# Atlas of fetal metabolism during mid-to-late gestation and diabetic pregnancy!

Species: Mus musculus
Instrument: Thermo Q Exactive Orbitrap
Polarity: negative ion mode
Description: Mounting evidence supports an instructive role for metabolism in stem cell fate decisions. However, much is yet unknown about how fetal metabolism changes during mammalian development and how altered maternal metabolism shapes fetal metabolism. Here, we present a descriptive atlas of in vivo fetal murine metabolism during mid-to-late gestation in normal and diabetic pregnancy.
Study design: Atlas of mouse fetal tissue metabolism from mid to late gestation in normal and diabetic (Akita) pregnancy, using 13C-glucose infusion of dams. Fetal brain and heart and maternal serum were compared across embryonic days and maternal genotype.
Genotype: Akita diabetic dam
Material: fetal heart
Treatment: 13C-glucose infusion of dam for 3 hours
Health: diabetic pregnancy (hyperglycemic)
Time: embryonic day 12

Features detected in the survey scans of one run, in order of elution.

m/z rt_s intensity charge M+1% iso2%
348.0861 400 3.7e4 - - -
378.0806 400 3.3e4 - - -
236.0765 400 3.3e4 - - -
552.3699 400 3.3e4 - - -
346.0696 400 3.1e4 - - -
216.0864 400 2.3e4 - - -
403.5540 400 2.0e4 - - -
160.0600 403 1.6e5 1 16 -
262.9951 403 1.6e5 - - -
260.9971 403 1.5e5 - - -
572.0780 403 1.3e5 1 26 -
133.0506 403 1.3e5 - - -
285.1197 403 1.2e5 - - -
326.0637 403 1.1e5 - - -
290.0878 403 1.1e5 - - -
345.1027 403 9.8e4 - - -
162.0668 403 8.7e4 - - -
209.0289 403 8.2e4 - - -
338.0613 403 7.9e4 - - -
259.1226 403 7.3e4 - - -
289.0790 403 7.2e4 - - -
373.0977 403 6.2e4 - - -
287.0724 403 5.7e4 - - -
552.7705 403 5.3e4 - - -
552.5704 403 4.4e4 - - -
288.0756 403 4.4e4 - - -
267.0172 403 4.3e4 - - -
324.0968 403 4.2e4 - - -
285.0446 403 4.0e4 - - -
328.0608 403 3.9e4 - - -
214.0477 403 3.8e4 - - -
344.0817 403 3.4e4 - - -
338.0837 403 3.3e4 - - -
294.0862 403 3.3e4 - - -
224.0613 403 3.2e4 - - -
369.1195 403 3.0e4 - - -
285.5355 403 2.9e4 - - -
133.0595 403 2.7e4 - - -
460.4746 403 2.6e4 - - -
247.0814 403 2.4e4 - - -
340.0583 403 2.2e4 - - -
491.1910 403 2.1e4 - - -
187.0906 406 2.4e5 - - -
288.9920 406 1.6e5 - - -
290.9900 406 1.5e5 - - -
320.0757 406 1.2e5 - - -
222.0641 406 1.0e5 - - -
208.9334 406 9.4e4 - - -
192.0500 406 8.7e4 - - -
401.0923 406 8.1e4 - - -
161.0077 406 7.4e4 - - -
184.0805 406 7.0e4 - - -
371.1349 406 5.9e4 - - -
322.0727 406 4.3e4 - - -
377.1551 406 3.9e4 - - -
210.9305 406 3.7e4 - - -
360.0861 406 3.5e4 - - -
176.0552 406 3.3e4 - - -
186.0871 406 2.6e4 - - -
118.0460 406 2.4e4 - - -
154.9268 406 1.9e4 - - -
179.0182 406 1.8e4 - - -
214.0708 406 1.8e4 - - -
166.0763 406 1.6e4 - - -
169.0856 406 1.4e4 - - -
176.0082 410 1.7e5 - - -
250.0495 410 1.4e5 - - -
300.1290 410 9.9e4 - - -
189.0755 410 9.3e4 - - -
251.0529 410 9.0e4 - - -
250.0592 410 9.0e4 - - -
377.1292 410 8.3e4 - - -
189.0868 410 8.0e4 - - -
216.0291 410 7.4e4 - - -
249.0464 410 7.1e4 - - -
321.0481 410 6.2e4 - - -
178.0053 410 6.1e4 - - -
399.1300 410 6.0e4 - - -
252.0659 410 5.8e4 - - -
251.0625 410 5.4e4 - - -
216.0498 410 5.3e4 - - -
476.1601 410 4.6e4 - - -
256.0487 410 4.4e4 - - -
195.0290 410 4.4e4 - - -
224.0117 410 4.2e4 - - -
384.1184 410 4.1e4 - - -
387.0766 410 3.4e4 - - -
311.1073 410 3.3e4 - - -
306.1490 410 2.6e4 - - -
274.1766 410 2.2e4 - - -
213.0779 410 1.9e4 - - -
174.0758 410 1.9e4 - - -
201.0699 413 2.1e5 - - -
385.1146 413 1.7e5 1 21 -
391.1082 413 1.4e5 - - -
328.1237 413 1.3e5 - - -
198.0598 413 1.1e5 1 24 30
182.9877 413 9.1e4 - - -
118.0353 413 5.3e4 - - -
72.0076 413 5.0e4 - - -
